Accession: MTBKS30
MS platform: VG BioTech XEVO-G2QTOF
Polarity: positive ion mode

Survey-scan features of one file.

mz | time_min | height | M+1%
287.056 | 3.14 | 8.0e3 | 19
449.108 | 3.14 | 7.3e3 | 25
757.220 | 3.14 | 4.5e3 | 45
611.163 | 3.14 | 2.2e3 | 38
595.165 | 3.14 | 8.0e2 | 48
129.050 | 3.14 | 1.1e2 | -
147.064 | 3.14 | 1.1e2 | -
85.030 | 3.15 | 1.8e2 | -
595.173 | 3.19 | 2.8e2 | -
177.055 | 3.23 | 1.1e3 | -
145.028 | 3.23 | 9.5e2 | -
117.033 | 3.23 | 3.8e2 | -
89.039 | 3.23 | 1.3e2 | -
145.032 | 3.26 | 3.6e2 | -
89.036 | 3.26 | 8.9e1 | -
149.055 | 3.28 | 4.2e1 | -
95.084 | 3.47 | 2.1e2 | -
207.138 | 3.47 | 1.1e2 | -
189.131 | 3.47 | 2.8e1 | -
235.181 | 3.55 | 1.4e3 | 22
86.096 | 3.56 | 1.0e3 | 9
235.177 | 3.57 | 1.0e3 | -
433.140 | 3.78 | 3.4e2 | -
611.161 | 3.91 | 3.6e3 | 33
129.054 | 3.91 | 5.6e2 | -
449.108 | 3.91 | 2.8e2 | -
303.050 | 3.92 | 2.3e4 | 18
465.102 | 3.92 | 3.4e3 | 27
85.029 | 3.92 | 4.2e2 | -
71.047 | 3.92 | 1.0e2 | -
147.064 | 3.93 | 6.2e2 | -
145.048 | 3.93 | 1.5e2 | -
613.190 | 3.93 | 1.5e2 | -
91.039 | 3.93 | 3.8e1 | -
613.154 | 3.94 | 2.6e2 | -
303.017 | 3.97 | 9.8e1 | -
449.103 | 4.09 | 9.1e2 | -
71.049 | 4.09 | 4.4e1 | -
129.055 | 4.10 | 3.1e2 | -
597.179 | 4.10 | 8.3e1 | -
